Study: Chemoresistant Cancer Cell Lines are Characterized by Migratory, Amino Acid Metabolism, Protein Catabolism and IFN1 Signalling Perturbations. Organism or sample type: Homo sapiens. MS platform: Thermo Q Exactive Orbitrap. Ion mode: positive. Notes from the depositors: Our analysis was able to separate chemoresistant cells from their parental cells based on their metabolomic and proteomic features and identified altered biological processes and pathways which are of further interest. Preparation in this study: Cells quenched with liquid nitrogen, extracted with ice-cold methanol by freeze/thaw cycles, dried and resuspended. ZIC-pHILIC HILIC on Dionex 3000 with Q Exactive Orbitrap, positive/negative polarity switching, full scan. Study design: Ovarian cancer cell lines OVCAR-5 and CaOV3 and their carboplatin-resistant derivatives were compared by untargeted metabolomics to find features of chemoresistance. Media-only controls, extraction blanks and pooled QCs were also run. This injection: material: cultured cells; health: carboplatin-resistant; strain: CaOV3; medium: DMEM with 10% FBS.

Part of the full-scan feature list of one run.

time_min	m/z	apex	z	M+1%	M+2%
16.34	274.8264	1.1e6	-	-	-
16.34	346.8382	1.1e6	-	-	-
16.35	284.8376	2.3e6	-	-	-
16.35	592.7783	1.3e6	-	-	-
16.35	617.8223	1.1e6	-	-	-
16.35	823.4269	9.8e5	-	-	-
16.37	310.1133	4.5e6	-	-	-
16.37	196.8779	3.7e6	-	-	-
16.37	332.0954	1.6e6	-	-	-
16.37	234.8333	1.4e6	-	-	-
16.37	690.7356	1.4e6	-	-	-
16.37	706.3681	1.2e6	-	-	-
16.37	790.6908	9.4e5	-	-	-
16.37	340.8029	9.3e5	-	-	-
16.38	618.1990	1.2e6	-	-	-
16.38	290.8003	1.1e6	-	-	-
16.38	828.6443	9.1e5	-	-	-
16.38	384.7943	8.6e5	-	-	-
16.40	174.8961	2.9e6	-	-	-
16.40	618.0734	1.6e6	-	-	-
16.40	446.7952	1.1e6	-	-	-
16.41	444.7967	3.6e6	-	-	-
16.41	348.0692	3.1e6	1	12	-
16.41	338.8063	2.8e6	-	-	-
16.41	382.7958	2.3e6	-	-	-
16.41	823.7620	1.4e6	-	-	-
16.41	728.6897	1.1e6	-	-	-
16.41	823.9289	1.1e6	-	-	-
16.43	506.7972	2.4e6	-	-	-
16.43	544.7530	1.3e6	-	-	-
16.43	706.2256	1.3e6	-	-	-
16.43	276.1554	9.6e5	-	-	-
16.44	606.7538	4.0e6	-	-	-
16.44	706.0822	1.3e6	-	-	-
16.44	841.8659	8.8e5	-	-	-
16.46	608.7527	1.6e6	-	-	-
16.46	744.6638	1.4e6	-	-	-
16.46	420.7509	1.3e6	-	-	-
16.47	260.8577	5.4e6	-	-	-
16.47	322.8596	2.5e6	-	-	-
16.47	362.8121	2.1e6	-	-	-
16.47	706.7090	1.5e6	-	-	-
16.47	424.8127	1.1e6	-	-	-
16.47	176.8692	1.0e6	-	-	-
16.47	646.7074	8.9e5	-	-	-
16.50	300.8116	3.4e6	-	-	-
16.50	644.7084	2.1e6	-	-	-
16.50	462.7689	1.7e6	-	-	-
16.50	806.6657	1.3e6	-	-	-
16.50	400.7681	1.3e6	-	-	-
16.50	346.0468	1.1e6	-	-	-
16.52	398.7696	2.6e6	-	-	-
16.54	460.7706	4.4e6	-	-	-
16.54	422.8144	3.2e6	-	-	-
16.54	354.7797	3.2e6	-	-	-
16.54	218.8664	2.5e6	-	-	-
16.54	722.6833	2.1e6	-	-	-
16.54	436.7244	1.5e6	-	-	-
16.55	522.7712	3.8e6	1	8	42
16.55	624.7253	2.5e6	-	-	-
16.55	259.0251	1.6e6	-	-	-
16.55	262.8557	1.3e6	-	-	-
16.55	844.6186	1.1e6	-	-	-
16.57	960.5496	9.5e5	-	-	-
16.58	622.7269	5.3e6	-	-	-
16.58	724.6818	1.4e6	-	-	-
16.58	824.6381	1.2e6	-	-	-
16.58	498.7263	1.0e6	-	-	-
16.58	705.9390	8.8e5	-	-	-
16.60	822.6396	1.9e6	-	-	-
16.60	560.7264	1.7e6	-	-	-
16.60	356.7770	1.2e6	-	-	-
16.61	660.6829	2.7e6	-	-	-
16.61	760.6379	1.9e6	-	-	-
16.61	250.8077	1.7e6	-	-	-
16.61	922.5944	1.2e6	-	-	-
16.61	862.5923	9.9e5	-	-	-
16.66	212.8520	2.7e6	-	-	-
16.66	168.9226	2.0e6	-	-	-
16.66	662.6812	1.4e6	-	-	-
16.66	762.6367	1.4e6	-	-	-
16.66	448.8095	9.0e5	-	-	-
16.67	248.8965	2.7e6	-	-	-
16.67	304.8631	1.4e6	-	-	-
16.67	860.5946	1.0e6	-	-	-
16.69	210.9407	3.6e6	-	-	-
16.69	232.9227	9.1e5	-	-	-
16.69	918.3961	8.9e5	-	-	-
16.69	1013.7373	8.7e5	-	-	-
16.70	265.1314	4.9e6	-	-	-
16.70	320.2182	1.2e6	-	-	-
16.73	921.8514	1.1e6	-	-	-
16.75	605.0188	2.2e6	1	21	-
16.75	176.8693	2.0e6	-	-	-
16.75	170.0926	1.7e6	-	-	-
16.75	642.9743	1.6e6	-	-	-
16.75	584.0890	1.5e6	-	-	-
16.75	454.6974	9.6e5	-	-	-
16.78	680.9289	1.2e6	-	-	-
16.79	676.6560	4.0e6	1	20	-
